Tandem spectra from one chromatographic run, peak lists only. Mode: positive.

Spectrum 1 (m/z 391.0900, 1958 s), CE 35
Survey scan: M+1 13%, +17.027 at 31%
faint (≤ 10 %): 143.0270 169.2191 187.1543 187.9723 205.0356 249.0785 250.8500 301.2109 318.9543 322.1692 327.3159 355.0379 360.9029. moderate (10–40 %): 258.1345 259.9941 260.7310 285.0892 377.3504 383.9722. intense (> 40 %): 148.9907 166.9456 181.0497 278.8164 372.3584 373.1758.

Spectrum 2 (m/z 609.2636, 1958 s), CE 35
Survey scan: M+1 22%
faint (≤ 10 %): 189.1475 338.0610 367.1274 387.0903 392.0349 404.0966 404.9426 416.7518 447.3881 527.5172 536.7396 541.9866 551.0961 560.1342 566.0629 578.9581 581.0782 590.2018. moderate (10–40 %): 188.1401 207.1121 224.9177 542.9752 591.1192 592.0624 597.6196. intense (> 40 %): 205.1384.

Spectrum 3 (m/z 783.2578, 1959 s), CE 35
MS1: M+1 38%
faint (≤ 10 %): 417.1310 654.0849 736.0026 739.3623 746.3723 747.2465 753.5546 759.7017 765.9101 766.5822. intense (> 40 %): 579.1343.

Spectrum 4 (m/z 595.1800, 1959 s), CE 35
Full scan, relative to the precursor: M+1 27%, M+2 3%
faint (≤ 10 %): 189.1779 397.8043 419.1114 427.9468 464.0944 468.0740 480.4789 486.0613 573.5177 578.6782. moderate (10–40 %): 188.0904 527.3021 534.1595 555.5601 576.7481. intense (> 40 %): 205.0172.

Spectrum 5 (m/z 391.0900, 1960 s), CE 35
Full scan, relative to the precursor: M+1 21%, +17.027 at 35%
faint (≤ 10 %): 112.8801 169.0541 180.0306 257.7902 285.9734 302.2682 345.0572 355.1529 368.3862 373.3069 374.2483. moderate (10–40 %): 166.9210 187.1731 205.0142. intense (> 40 %): 149.0526 181.0305 278.8408.

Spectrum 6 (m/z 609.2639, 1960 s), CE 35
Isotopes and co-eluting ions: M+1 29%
faint (≤ 10 %): 207.2549 371.4138 405.0183 432.5101 452.4465 461.3976 465.1066 555.6496 562.7648 593.4883. moderate (10–40 %): 224.7611 503.7025 542.5832 576.0641 589.2526 591.1177. intense (> 40 %): 188.1290 205.1107.

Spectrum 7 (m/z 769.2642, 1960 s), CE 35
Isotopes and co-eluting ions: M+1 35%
faint (≤ 10 %): 464.4020 587.1054 622.4930 681.2884 720.8720. moderate (10–40 %): 339.3028 417.0531 432.7050 466.7080 535.1188 598.2243 607.6222 615.4873 664.2972 672.1664 685.9748 706.9671 722.2993 756.9854. intense (> 40 %): 351.0599 561.9637 691.5489 695.8191 701.7769 716.1039 724.8608 736.9985 739.9915 752.3672 753.9810 760.0917.

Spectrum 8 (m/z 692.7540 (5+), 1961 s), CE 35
faint (≤ 10 %): 523.6563 663.9847 681.9716 684.0557 756.2874 760.3699 789.8791 1013.4119 1774.9651 1922.1019 1924.2512 1944.0754 1953.7411 1968.0150 1974.5177 1976.1301 1977.6132 1983.2369 1985.7303 1986.7058. moderate (10–40 %): 738.6445 796.5156 797.1664 801.3082 1007.5350 1067.9303 1929.0530 1930.8346 1950.4719 1956.3514 1958.3414 1976.7872. intense (> 40 %): 829.5021 1961.2655 1990.7499 1997.1882.

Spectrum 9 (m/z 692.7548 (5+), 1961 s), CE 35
faint (≤ 10 %): 641.4338 667.3749 796.5875 1068.3157 1805.6605 1832.3397 1855.9338 1872.8492 1900.0348 1904.0033 1926.1947 1967.3928 1984.6774 1985.8713 1987.1526 1991.7990 1997.7057. moderate (10–40 %): 797.2127 801.6862 829.6617 1883.1029 1884.7966 1902.7611 1914.7594 1932.0099 1960.1495 1970.7003 1971.4510 1978.0441 1982.4059 1994.4274 1996.0012 1996.9164. intense (> 40 %): 1966.2159 1993.0129 1999.7253.

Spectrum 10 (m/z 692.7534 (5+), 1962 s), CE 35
faint (≤ 10 %): 637.7335 683.1762 738.4359 739.0409 789.8312 792.2824 794.3362 822.2455 824.7466 888.9880 984.7461 1013.6221 1898.3365 1925.2429 1946.3406 1950.5536 1980.0692 1990.9916 1992.1029 1995.2321 1996.3021 1999.2626. moderate (10–40 %): 663.9006 667.2895 756.0428 760.5596 801.1992 1007.5708 1902.9973 1965.2186 1970.9006 1975.2653 1985.8137. intense (> 40 %): 796.7007 829.5771 1067.9602.

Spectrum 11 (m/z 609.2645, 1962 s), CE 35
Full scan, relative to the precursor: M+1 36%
faint (≤ 10 %): 250.7930 315.2328 323.0953 368.1133 387.0849 405.0259 446.8958 462.6927 496.4174 519.0428 522.2695 535.2781 537.6457 544.0956 549.8318 569.6603 590.0632 593.3834 598.3120 601.0038. moderate (10–40 %): 225.0426 404.3839 537.0267 543.4029 555.0239 560.0439 565.2785 567.2306 573.0306 575.7817 591.2061 597.5325. intense (> 40 %): 188.1223 205.0761 207.0250 542.4352.

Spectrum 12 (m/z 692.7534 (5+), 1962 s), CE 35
moderate (10–40 %): 643.8127 663.6317 682.5550 684.9001 738.5113 739.1153 796.4702 797.0816 801.2123 822.8350 825.0157 1007.3295 1067.6030 1068.2053 1838.5242 1927.3396 1940.7653 1941.6453 1943.8617 1949.9655 1956.9813 1958.4309 1984.4838 1987.3391 1988.4617 1991.7659 1999.4530. intense (> 40 %): 829.5474 1895.0311 1925.2809 1931.4509 1947.3395 1948.5333 1951.4091 1989.6754 1998.7062.

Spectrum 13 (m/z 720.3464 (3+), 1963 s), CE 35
moderate (10–40 %): 356.3287 484.3461 536.2533 545.0429 597.5192 639.5560 644.8524 666.4765 673.0174 676.9598 703.5139 704.6166 708.7598 709.5628 781.9173 828.2736 829.8394 839.5168 885.2975 894.3920 958.7036 963.2730 1881.7357 1939.0143 1992.9138. intense (> 40 %): 682.6127 735.4163 838.5219 893.7476 902.4765 903.1077 966.5293 967.2681 1949.2704 1956.1379 1994.5911.

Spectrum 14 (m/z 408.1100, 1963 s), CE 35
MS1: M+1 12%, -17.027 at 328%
faint (≤ 10 %): 229.0638 250.2086 262.2483 276.2422 277.1459 278.2170 294.2757 318.1000 336.1753 353.1118 354.9909 375.2148 391.1171 398.8225. moderate (10–40 %): 259.2030 260.1001 279.2441. intense (> 40 %): 261.2408.

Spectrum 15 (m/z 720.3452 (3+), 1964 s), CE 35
faint (≤ 10 %): 484.3788 597.5275 666.2363 673.1005 676.4568 682.5533 704.6306 708.9048 735.5138 782.4839 885.6934 903.3904 957.7211 1843.5873 1908.5764 1920.3483 1921.1799 1945.7561 1955.3883 1958.5824 1961.7474 1964.2042 1964.8407 1986.2584 1990.7167 1994.0618 1995.4368. moderate (10–40 %): 838.6697 893.9632 966.7810 1948.0168 1981.4425 1992.6178. intense (> 40 %): 902.6920 1932.1356 1994.8259.

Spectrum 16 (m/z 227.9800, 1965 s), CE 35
faint (≤ 10 %): 209.9592. intense (> 40 %): 186.9354.

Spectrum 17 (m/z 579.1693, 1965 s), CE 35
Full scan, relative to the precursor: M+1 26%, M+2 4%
moderate (10–40 %): 255.0639 256.1562 418.1536. intense (> 40 %): 417.1310.

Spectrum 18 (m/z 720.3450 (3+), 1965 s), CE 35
faint (≤ 10 %): 544.9968 639.1841 708.6054 1199.6063 1817.1324 1935.6702. moderate (10–40 %): 356.3122 666.5187 673.4648 676.7728 682.7300 703.0891 704.6650 713.1551 735.4290 736.3860 782.2219 828.4355 829.6938 838.5063 839.2147 893.6990 894.6484 957.9478 963.2537 1863.3484 1931.3723 1978.3575 1981.3954 1991.7653 1996.4143 1999.7526. intense (> 40 %): 902.6926 966.6690 1982.8964 1988.9563.

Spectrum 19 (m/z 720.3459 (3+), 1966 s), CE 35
faint (≤ 10 %): 596.5729 597.3856 644.9426 670.4822 828.5004 843.3751 957.7767. moderate (10–40 %): 484.4814 666.4532 673.4229 676.7595 682.6666 704.4476 708.9734 735.3601 736.4376 781.8771 830.1072 838.5057 839.1158 894.0078 966.7104 1870.5294 1941.2828 1951.3523 1969.7343 1970.6915 1974.4379 1986.6887 1991.4852 1999.8453. intense (> 40 %): 902.4385 903.1193 1957.5223 1979.1775 1993.7610.

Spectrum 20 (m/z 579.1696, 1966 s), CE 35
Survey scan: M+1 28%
moderate (10–40 %): 256.0813 418.1230. intense (> 40 %): 255.0655 417.1479.

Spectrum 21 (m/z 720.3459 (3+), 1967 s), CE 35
faint (≤ 10 %): 352.2356 356.4045 484.3960 535.8079 544.9377 597.0130 680.5084 708.1807 735.4164 736.4064 782.3877 829.5381 839.1555 885.9124 894.5120 903.6220 958.4206 963.4561 967.5275 1957.9010 1963.1205 1975.5975 1978.6965 1990.0157 1994.8451. moderate (10–40 %): 682.9435 709.5588 902.6629 966.7097 1945.1355 1959.8124 1964.1583 1967.8708 1994.0316. intense (> 40 %): 1976.7306 1983.7761.

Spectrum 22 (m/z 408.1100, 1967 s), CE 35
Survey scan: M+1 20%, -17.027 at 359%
faint (≤ 10 %): 180.8690 226.7640 228.9062 277.1716 287.2631 294.9357 317.9942 319.0983 344.2212 372.4177 384.9277 396.4695. moderate (10–40 %): 259.1430 260.1667 278.1260 279.1152 363.3273 364.3286 391.0099. intense (> 40 %): 261.1524 390.3426.

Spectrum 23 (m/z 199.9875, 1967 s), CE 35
faint (≤ 10 %): 122.0376 155.0688 176.8920 182.0447. moderate (10–40 %): 156.0703. intense (> 40 %): 154.0377 158.8633.

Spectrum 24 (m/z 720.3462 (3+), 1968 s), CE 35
moderate (10–40 %): 593.4964 597.3932 657.7512 671.2702 673.3248 676.4625 704.8038 708.6620 735.4288 782.1165 828.5202 829.8748 838.4770 885.3118 1841.0216 1843.5505 1852.6842 1866.5299 1884.6965 1894.9161 1906.0164 1910.2786 1970.8737 1986.6233 1987.4135 1988.8619 1993.5939 1996.8258 1998.5305. intense (> 40 %): 682.7521 902.7027 966.6442 1928.2555 1965.4182 1983.5421 1991.9183.

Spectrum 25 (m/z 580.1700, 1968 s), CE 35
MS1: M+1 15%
faint (≤ 10 %): 256.0905. moderate (10–40 %): 255.0626 418.1111. intense (> 40 %): 417.1393.

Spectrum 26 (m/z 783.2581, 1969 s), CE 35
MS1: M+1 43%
faint (≤ 10 %): 322.0418 418.3309 479.7911 498.3307 504.9213 517.9897 520.4043 544.8096 602.6116 619.8303 655.3307 690.8636 695.0092 697.9789 714.7029 739.5633 746.8016 747.8406 748.6566 766.4678 774.2488. moderate (10–40 %): 578.9935 699.1356 705.3856 749.9990 761.1774. intense (> 40 %): 580.2226.

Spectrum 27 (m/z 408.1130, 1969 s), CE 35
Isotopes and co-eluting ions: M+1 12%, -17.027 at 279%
faint (≤ 10 %): 139.1503 166.9915 181.0480 205.1638 219.0579 228.1236 229.2672 231.0907 251.1723 253.1212 258.1197 278.9588 286.8809 319.0022 332.9260 363.0792 376.4333 381.1534 382.2695 397.0392. moderate (10–40 %): 260.3118 342.6519 343.8850 345.2849 371.9815 372.8224 393.4785 398.6969. intense (> 40 %): 261.2739 390.3600 391.0327.

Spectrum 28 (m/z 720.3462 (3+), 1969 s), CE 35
moderate (10–40 %): 356.3403 484.4501 545.0370 602.0352 666.5518 673.2423 676.8870 682.6250 683.3890 684.8206 699.2664 708.6719 713.1639 735.4053 838.8640 893.8535 894.9522 903.5822 966.8535 1831.1559 1870.3744 1894.6901 1924.4983 1934.4294 1936.7133 1941.9701 1949.5050 1969.1311 1971.9822 1972.8474 1975.7609 1978.9664 1988.7426 1999.9421. intense (> 40 %): 689.3053 902.6113.

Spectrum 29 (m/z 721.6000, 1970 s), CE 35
faint (≤ 10 %): 356.1946 484.1961 501.3481 536.5310 553.0838 596.1462 601.1289 618.5267 639.3508 643.6187 645.1657 666.2839 667.1881 668.0884 671.8904 673.5820 677.2252 681.0158 686.3442 688.8691 690.4929 695.1660 702.5219 704.2662 705.1061 706.5802 708.8419 709.9267 710.5941 713.2258. moderate (10–40 %): 682.9055 685.1253 699.6127. intense (> 40 %): 689.5201.

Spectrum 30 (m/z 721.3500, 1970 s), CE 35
faint (≤ 10 %): 484.4480 527.1086 536.6660 553.6364 590.4106 596.1579 597.4771 598.3837 633.6229 639.4258 645.1548 647.8909 655.8145 666.5104 667.6236 668.5627 671.3564 673.5106 676.3587 677.2073 683.1650 690.5216 701.6591 702.6479 704.2804 705.0025 708.6262 710.8798 712.9404 713.5561. moderate (10–40 %): 682.3740 684.7177 685.3846 699.4099 709.5888. intense (> 40 %): 689.4037.

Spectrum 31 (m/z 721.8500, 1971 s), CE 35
faint (≤ 10 %): 327.0435 481.9246 549.6559 553.8483 598.2637 632.5052 658.1036 667.1848 668.4502 673.1265 680.9305 685.7946 693.6589 695.7975 697.3905 705.3002 714.2791. moderate (10–40 %): 685.1118 699.4514. intense (> 40 %): 689.5148.

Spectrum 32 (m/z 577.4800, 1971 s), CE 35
faint (≤ 10 %): 246.2297 270.1135 290.8376 350.3768 430.2130 484.9113 520.2836 536.8370 541.7057 550.6862 566.4236. moderate (10–40 %): 346.2963 347.2526 355.0599 363.8631 427.8519 486.9106 501.0591 507.2964 511.6076 527.3951 535.4970 544.9181 549.3298 550.0263 552.4523 553.4651 557.9192 561.8532 562.4852 564.3082 568.3726. intense (> 40 %): 540.4811 548.4161 551.6819 567.5726.

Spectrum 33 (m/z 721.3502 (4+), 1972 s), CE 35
faint (≤ 10 %): 653.5361 661.5040 673.8237 680.9208 697.6031 736.4357 753.3522 760.7857 782.4277 838.7635 839.9148 865.9947 881.0364 894.2705 1851.0125 1880.1858 1916.3336 1916.9817 1922.4799 1949.2985 1956.7396 1965.8827 1979.0426 1982.9030 1998.4749. moderate (10–40 %): 685.0743 695.3014 699.5287 902.9162 967.3583 1955.3239 1972.0057 1979.8995 1985.8541 1995.8026. intense (> 40 %): 689.4750.

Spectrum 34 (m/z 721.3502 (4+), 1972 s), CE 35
faint (≤ 10 %): 639.3204 671.7161 695.1223 701.8234 712.9471 784.1147 839.5947 854.6132 865.9654 903.3977 904.0120 913.5054 958.3631 959.3875 997.6078 1863.8910 1871.8406 1885.0934 1978.9825 1983.1155 1985.4783 1987.0839 1992.7976 1998.8171. moderate (10–40 %): 685.1605 690.3535 699.5559 1873.1370 1881.0842 1940.7819 1947.3562 1969.7855 1990.4904 1992.0554 1997.9807. intense (> 40 %): 689.4567.

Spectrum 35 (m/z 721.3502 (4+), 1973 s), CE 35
faint (≤ 10 %): 536.3087 602.2296 657.9962 681.0580 692.9883 695.4333 702.8723 708.5148 712.8646 753.3517 821.5566 838.5526 844.7431 894.5688 904.4409 966.7116 1941.1783 1942.0497 1961.7346 1966.2313 1998.5004. moderate (10–40 %): 682.5423 685.1686 699.4875 893.5932 902.3543 903.3193 1891.4998 1947.1942 1972.4691 1978.1747 1986.7391 1987.6898. intense (> 40 %): 689.4248 1946.5486 1997.1921.

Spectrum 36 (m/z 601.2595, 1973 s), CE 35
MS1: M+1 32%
faint (≤ 10 %): 183.0633 259.2380 280.9562 308.3810 334.7806 343.1234 361.1638 427.8149 466.2304 468.2576 479.1528 484.0900 501.3211 526.2056 535.9080 536.5520 555.0711 555.9543 556.9969 578.4807 582.7449. moderate (10–40 %): 187.9621 379.1298 439.1122 480.4097 534.9404 566.9592. intense (> 40 %): 205.0092.

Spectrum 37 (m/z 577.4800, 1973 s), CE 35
faint (≤ 10 %): 212.1724 286.0005 300.2141 355.2738 371.1272 378.9416 397.9008 410.3374 455.4880 459.4433 467.0886 484.7329 499.7526 528.2678 535.4384 561.8944 568.0602. moderate (10–40 %): 270.2491 311.0916 363.7960 419.3117 427.8538 508.5214 527.4562 533.7166 540.6025 544.7373 552.9417 553.6736 556.5535 558.3978 560.9976 562.7729 563.7463. intense (> 40 %): 548.4843 551.8611.

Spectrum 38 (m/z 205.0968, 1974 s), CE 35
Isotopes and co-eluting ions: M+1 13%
intense (> 40 %): 187.9996.

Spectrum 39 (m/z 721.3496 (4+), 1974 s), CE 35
faint (≤ 10 %): 356.3448 618.8903 667.9487 676.9346 683.0508 685.7038 705.6694 708.7728 735.3832 802.7041 829.7593 839.1340 903.6865 967.0485 1867.5548 1895.0032 1928.3684 1932.0167 1952.8499 1976.6599 1982.9557 1988.8796 1999.4822. moderate (10–40 %): 685.0043 699.6791 902.9377 1865.9662 1904.5549 1931.0975 1939.0624 1971.0950 1977.7516 1987.8351 1998.0719. intense (> 40 %): 689.4072 1954.3167.

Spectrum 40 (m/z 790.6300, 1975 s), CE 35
intense (> 40 %): 748.7686 754.0347 769.3790 776.2193 776.8539 779.8115.

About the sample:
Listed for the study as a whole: food metagenome, blank sample
Acquired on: LTQ-FT (Thermo Fisher Scientific)
This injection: organism: food metagenome; food: Tofu
Study: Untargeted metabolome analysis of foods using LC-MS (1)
